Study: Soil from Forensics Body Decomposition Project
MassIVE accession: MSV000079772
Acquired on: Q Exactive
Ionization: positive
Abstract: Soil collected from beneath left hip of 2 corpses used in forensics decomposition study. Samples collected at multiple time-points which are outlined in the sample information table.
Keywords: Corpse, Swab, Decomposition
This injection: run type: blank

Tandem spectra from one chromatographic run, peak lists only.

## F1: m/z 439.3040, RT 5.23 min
masses: [89.0610,254.9624,255.9625,256.9810,268.9782,269.9786,272.9778,274.9908,289.0097,439.3032]
heights: [3.7,14.1,3.8,3.1,8.7,2.5,4.4,3.9,2.5,100.0]

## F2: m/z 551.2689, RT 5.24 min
masses: [81.0711,85.1024,89.0612,95.0868,109.1025,133.0876,171.0141,447.2351,465.2453,551.2676]
heights: [1.7,0.9,2.8,2.2,2.0,1.8,3.0,1.6,0.8,100.0]

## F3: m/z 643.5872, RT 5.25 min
masses: [140.0682,153.0033,155.0190,171.0139,172.0137,173.0112,391.3056,392.3079,407.3004,643.5865]
heights: [3.5,13.9,21.0,100.0,11.2,3.3,15.7,6.0,3.5,12.4]

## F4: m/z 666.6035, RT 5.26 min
masses: [153.0032,155.0188,171.0137,172.0134,173.0110,391.3053,392.3074,407.3003,643.5870,644.5894]
heights: [12.3,22.3,100.0,11.0,3.1,17.7,6.0,3.4,11.3,7.5]

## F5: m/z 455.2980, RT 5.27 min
masses: [89.0602,153.0033,155.0188,171.0138,175.0016,239.1127,365.2487,391.3056,437.2881,455.2978]
heights: [0.8,2.2,3.4,16.1,0.9,1.6,0.7,0.8,1.1,100.0]

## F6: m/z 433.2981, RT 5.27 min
masses: [197.0115,213.0064,214.9856,229.0013,230.0014,232.9962,247.0117,267.0896,281.1051,433.2978]
heights: [15.6,28.9,40.3,100.0,19.3,19.3,28.3,15.9,16.0,46.5]

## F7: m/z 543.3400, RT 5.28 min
masses: [211.1260,212.1282,287.1099,379.3139,380.3164,455.2983,524.4128,525.3419,525.4109,526.4227]
heights: [19.2,10.1,17.7,10.8,18.4,12.7,100.0,11.2,78.0,24.3]

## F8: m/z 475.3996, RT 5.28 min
masses: [153.0032,155.0189,171.0138,172.0136,173.0108,223.1177,229.0014,239.1126,391.3058,475.3996]
heights: [13.7,19.6,100.0,12.7,5.4,4.6,3.9,17.0,7.2,16.6]

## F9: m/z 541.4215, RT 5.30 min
masses: [171.0138,211.1259,212.1284,321.3257,379.3134,380.3162,523.4106,524.4130,525.4108,541.4201]
heights: [4.3,24.3,3.4,4.0,23.4,7.5,100.0,52.1,13.3,36.0]

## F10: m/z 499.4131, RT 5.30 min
masses: [153.0032,155.0188,171.0137,172.0135,173.0099,239.1125,240.1138,391.3053,475.3992,476.4016]
heights: [15.8,20.1,100.0,23.3,15.0,18.4,7.1,6.4,10.6,14.0]

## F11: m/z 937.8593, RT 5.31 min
masses: [197.0114,198.9909,213.0063,214.9855,229.0012,230.0014,232.9961,247.0116,248.9901,937.8612]
heights: [16.6,11.6,31.3,40.9,100.0,14.6,25.2,35.5,9.9,32.7]

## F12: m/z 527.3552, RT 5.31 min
masses: [130.1606,171.0138,365.2470,509.3450,510.3478,511.3489,527.3552]
heights: [0.6,0.7,0.5,4.4,2.1,0.6,100.0]

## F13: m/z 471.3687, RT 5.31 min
masses: [125.0210,153.0032,155.0189,171.0138,172.0135,173.0105,221.1019,239.1127,240.1139,471.3743]
heights: [6.1,12.5,14.2,100.0,11.0,5.4,5.7,28.5,4.7,16.8]

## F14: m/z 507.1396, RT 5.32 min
masses: [113.0400,123.0242,124.0275,171.0137,239.1126,270.3152,411.1023,412.1057,471.3687,507.1400]
heights: [3.5,100.0,8.3,10.8,5.0,3.0,10.8,3.9,3.0,37.0]

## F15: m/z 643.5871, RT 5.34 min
masses: [137.0083,153.0032,155.0189,171.0138,172.0134,173.0109,391.3053,392.3075,407.3003,643.5853]
heights: [2.7,15.3,20.4,100.0,11.4,3.7,17.5,6.1,3.6,13.7]

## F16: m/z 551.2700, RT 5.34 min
masses: [81.0711,83.0870,89.0602,95.0870,109.1026,133.0876,171.0163,313.2099,465.2479,551.2687]
heights: [0.9,1.0,2.1,1.3,0.9,0.9,1.6,1.4,1.3,100.0]

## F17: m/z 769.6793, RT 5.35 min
masses: [197.0115,198.9908,213.0063,214.9855,229.0012,230.0013,232.9961,247.0117,248.9900,769.6758]
heights: [17.3,12.4,27.5,41.7,100.0,17.2,23.9,29.3,9.6,53.9]

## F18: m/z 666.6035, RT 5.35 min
masses: [153.0032,155.0188,171.0136,172.0134,173.0107,391.3051,392.3073,407.3000,643.5867,644.5889]
heights: [13.4,22.3,100.0,10.9,3.3,13.6,4.9,2.9,8.4,5.6]

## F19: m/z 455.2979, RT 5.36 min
masses: [153.0032,155.0189,171.0138,175.0013,221.1020,223.1178,239.1125,391.3055,437.2876,455.2975]
heights: [4.8,7.2,34.6,1.1,1.1,1.1,4.8,2.2,1.1,100.0]

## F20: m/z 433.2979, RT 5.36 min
masses: [197.0115,213.0063,214.9855,229.0012,230.0012,232.9961,247.0117,267.0894,281.1050,433.2976]
heights: [16.8,27.7,44.9,100.0,18.4,14.8,22.4,15.1,13.8,33.7]

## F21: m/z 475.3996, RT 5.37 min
masses: [153.0033,155.0189,171.0139,172.0135,173.0110,229.0015,239.1127,391.3056,434.2996,475.3993]
heights: [15.1,20.5,100.0,13.0,5.9,6.3,21.0,10.0,5.5,23.6]

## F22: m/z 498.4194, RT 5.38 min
masses: [153.0032,155.0188,171.0137,172.0135,223.1178,239.1125,240.1138,391.3052,475.3992,476.4016]
heights: [18.8,19.9,100.0,11.8,5.4,19.5,4.1,9.3,17.9,8.6]

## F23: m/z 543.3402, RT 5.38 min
masses: [188.0294,211.1260,212.1281,287.1102,380.3160,455.2987,524.4130,525.3428,525.4111,526.4224]
heights: [9.7,21.9,12.3,30.0,14.7,20.5,100.0,13.5,78.6,27.1]

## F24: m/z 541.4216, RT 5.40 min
masses: [171.0138,211.1260,212.1282,287.1103,379.3135,380.3164,523.4108,524.4131,525.4112,541.4205]
heights: [4.5,32.3,5.0,6.3,16.6,5.4,100.0,51.6,13.9,26.8]

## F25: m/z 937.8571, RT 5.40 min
masses: [197.0116,198.9909,213.0064,214.9857,229.0013,230.0015,232.9962,247.0119,248.9904,937.8623]
heights: [17.5,11.9,33.7,42.6,100.0,15.4,28.4,38.3,10.1,42.5]

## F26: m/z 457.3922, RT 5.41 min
masses: [153.0033,155.0189,156.0186,171.0138,172.0136,173.0110,175.0014,223.1179,239.1127,391.3057]
heights: [14.1,21.2,2.3,100.0,11.9,4.4,2.3,3.1,12.0,4.6]

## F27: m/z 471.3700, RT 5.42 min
masses: [125.0210,153.0033,155.0189,171.0138,172.0136,173.0106,221.1021,239.1127,240.1140,471.3749]
heights: [5.4,12.7,13.5,100.0,11.1,4.3,5.3,28.2,5.3,13.0]

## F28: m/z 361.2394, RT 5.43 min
masses: [91.0578,209.0479,210.0482,211.0452,227.0219,229.0010,293.1416,294.1426,321.2404,333.2482]
heights: [5.1,100.0,22.7,7.3,5.1,3.1,31.5,9.5,6.1,3.6]

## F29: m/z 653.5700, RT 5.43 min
masses: [153.0034,155.0190,167.0190,169.0347,171.0139,172.0137,185.0296,186.0298,407.3006,653.5718]
heights: [8.4,13.0,13.8,21.5,55.3,4.9,79.8,9.0,4.0,100.0]

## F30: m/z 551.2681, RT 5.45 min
masses: [81.0711,85.1025,89.0603,95.0870,109.1028,171.0164,252.9178,269.9171,514.3602,551.2681]
heights: [1.3,1.0,2.0,1.3,1.1,1.7,0.9,1.5,1.1,100.0]

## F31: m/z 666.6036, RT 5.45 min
masses: [153.0032,155.0188,171.0137,172.0134,173.0108,391.3052,392.3074,407.3003,643.5869,644.5895]
heights: [12.9,21.4,100.0,10.8,3.2,14.3,5.1,2.7,8.6,5.6]

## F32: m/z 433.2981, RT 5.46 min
masses: [197.0116,213.0064,214.9856,229.0013,230.0014,232.9962,247.0117,267.0896,281.1052,433.2977]
heights: [14.9,27.0,44.2,100.0,20.3,12.6,18.6,14.2,14.5,34.5]

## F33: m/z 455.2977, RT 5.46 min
masses: [153.0033,155.0189,169.0349,171.0138,221.1022,223.1178,239.1127,365.2489,391.3051,455.2971]
heights: [7.4,11.1,1.1,52.1,2.0,2.2,7.4,1.5,3.7,100.0]

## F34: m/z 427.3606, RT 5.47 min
masses: [149.0448,150.0474,151.0260,151.0437,167.0554,168.0583,169.0370,169.0547,171.0138,405.3297]
heights: [31.7,7.7,3.9,5.2,100.0,25.9,18.3,15.6,3.9,2.7]

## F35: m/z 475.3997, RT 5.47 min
masses: [153.0033,155.0190,171.0139,172.0137,173.0108,229.0011,239.1129,391.3058,434.3002,475.3998]
heights: [19.2,19.1,100.0,11.6,5.9,7.5,16.4,8.0,7.8,18.9]

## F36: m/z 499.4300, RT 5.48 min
masses: [153.0033,155.0188,171.0137,172.0135,173.0100,239.1126,240.1139,391.3053,475.3992,476.4017]
heights: [18.1,20.4,100.0,24.5,16.3,16.4,6.8,5.3,8.4,11.2]

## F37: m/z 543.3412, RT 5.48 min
masses: [188.0294,211.1260,212.1281,287.1102,288.1119,455.2984,524.4133,525.3433,525.4229,526.4229]
heights: [14.6,25.0,13.9,47.2,12.9,24.0,100.0,16.2,75.7,26.0]

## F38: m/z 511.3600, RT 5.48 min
masses: [89.0602,133.0860,171.0141,511.3610]
heights: [1.5,0.7,0.5,100.0]

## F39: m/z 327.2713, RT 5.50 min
masses: [77.0059,81.0705,83.0861,95.0164,95.0860,96.0154,97.1016,129.0182,169.0346,327.2710]
heights: [16.5,4.2,4.4,100.0,4.2,5.3,5.5,4.6,6.5,29.3]

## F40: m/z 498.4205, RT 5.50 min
masses: [153.0033,155.0189,171.0137,172.0135,173.0109,223.1178,239.1126,391.3054,475.3993,476.4017]
heights: [19.3,20.1,100.0,11.5,4.3,5.6,21.4,9.4,19.1,9.3]

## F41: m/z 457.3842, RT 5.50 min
masses: [153.0033,155.0189,171.0138,172.0136,173.0110,221.1022,223.1179,239.1126,240.1142,391.3054]
heights: [13.6,20.4,100.0,11.6,4.2,2.4,3.3,11.7,2.4,5.0]

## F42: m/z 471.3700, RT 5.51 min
masses: [153.0032,155.0189,169.0346,171.0138,172.0135,173.0108,221.1020,239.1126,240.1140,471.3737]
heights: [13.9,14.2,3.3,100.0,11.0,4.1,6.0,31.2,5.6,14.7]

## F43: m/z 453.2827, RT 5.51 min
masses: [155.0211,167.0553,171.0139,221.1027,339.2202,365.2479,413.2721,437.3458,438.3408,453.2825]
heights: [1.1,2.0,4.6,0.8,2.0,1.5,1.0,4.0,1.6,100.0]

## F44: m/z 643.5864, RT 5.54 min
masses: [153.0032,155.0189,171.0138,172.0135,173.0109,229.0010,391.3054,392.3075,407.3008,643.5823]
heights: [14.4,21.4,100.0,11.3,4.3,2.8,15.5,5.5,3.2,12.2]

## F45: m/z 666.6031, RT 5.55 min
masses: [153.0032,155.0188,171.0137,172.0135,173.0109,391.3052,392.3073,407.3002,643.5868,644.5894]
heights: [13.5,21.9,100.0,10.6,3.0,13.0,4.5,2.5,7.7,5.3]

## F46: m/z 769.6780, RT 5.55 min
masses: [197.0115,198.9909,213.0063,214.9855,229.0012,230.0013,232.9961,247.0117,248.9900,769.6745]
heights: [16.0,11.4,30.0,44.1,100.0,15.5,21.2,28.5,9.3,64.9]

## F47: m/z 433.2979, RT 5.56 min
masses: [197.0115,198.9910,213.0064,214.9855,229.0012,230.0013,247.0117,267.0895,281.1051,433.2976]
heights: [16.0,11.9,27.4,44.0,100.0,19.9,16.6,15.7,16.9,44.5]

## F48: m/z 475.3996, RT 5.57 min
masses: [153.0033,155.0188,171.0138,172.0137,173.0108,229.0013,239.1126,391.3058,434.3000,475.3997]
heights: [19.9,20.8,100.0,14.2,7.5,14.7,17.1,7.8,10.2,16.9]

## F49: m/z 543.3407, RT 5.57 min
masses: [211.1260,212.1278,225.0426,287.1101,288.1117,455.2980,524.4131,525.4110,526.4224,543.3482]
heights: [25.6,15.2,19.1,84.2,18.9,37.0,100.0,78.2,24.8,71.4]

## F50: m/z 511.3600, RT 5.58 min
masses: [171.0163,511.3606]
heights: [0.6,100.0]

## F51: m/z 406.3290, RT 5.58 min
masses: [81.0191,171.0138,250.1773,321.2095,339.2202,357.2306,360.3232,361.3265,362.3309,406.3290]
heights: [2.4,2.5,2.1,22.9,44.6,3.5,86.5,25.9,2.2,100.0]

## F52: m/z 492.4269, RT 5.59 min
masses: [153.0033,155.0188,171.0137,172.0135,173.0096,223.1174,239.1126,391.3055,475.3992,476.4016]
heights: [14.8,18.5,100.0,12.4,7.1,6.2,24.6,10.2,43.3,22.0]

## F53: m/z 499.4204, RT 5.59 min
masses: [153.0032,155.0188,156.0184,171.0137,172.0135,173.0100,239.1125,240.1138,475.3989,476.4016]
heights: [19.2,20.5,4.9,100.0,25.5,16.6,12.9,5.6,6.0,8.4]

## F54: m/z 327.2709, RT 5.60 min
masses: [77.0059,81.0704,83.0860,95.0163,95.0860,96.0154,97.1015,113.0267,169.0346,327.2716]
heights: [18.0,4.1,3.7,100.0,3.8,5.2,4.9,3.3,4.0,30.7]

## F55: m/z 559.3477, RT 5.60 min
masses: [225.0426,226.9716,227.0217,244.9817,293.1414,513.3463,514.3484,515.3417,531.3569,532.3594]
heights: [45.4,19.4,39.3,14.8,21.2,100.0,49.6,14.8,57.8,28.4]

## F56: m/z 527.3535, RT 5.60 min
masses: [130.1607,171.0163,261.0952,365.2486,509.3448,510.3460,511.3580,527.3547]
heights: [0.6,0.9,0.7,1.1,6.5,3.1,0.6,100.0]

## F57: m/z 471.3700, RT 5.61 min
masses: [153.0031,155.0188,169.0347,171.0137,172.0135,173.0108,221.1020,239.1126,240.1141,471.3760]
heights: [14.2,14.4,3.2,100.0,10.7,4.0,6.0,31.5,5.4,13.5]

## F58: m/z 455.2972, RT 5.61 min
masses: [153.0032,155.0188,169.0344,171.0137,221.1019,223.1177,239.1125,365.2481,391.3053,455.2961]
heights: [13.6,21.3,3.1,100.0,4.4,3.4,13.8,3.0,4.7,87.7]

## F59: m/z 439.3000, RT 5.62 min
masses: [89.0611,95.0870,133.0863,167.0554,171.0141,399.2166,439.3029]
heights: [1.4,0.6,0.9,0.8,0.7,0.7,100.0]

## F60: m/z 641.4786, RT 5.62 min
masses: [89.0601,153.0032,155.0187,171.0138,214.9857,229.0013,268.9785,391.3055,601.4866,641.4790]
heights: [2.8,3.4,5.0,25.4,2.7,5.6,2.1,4.7,3.8,100.0]
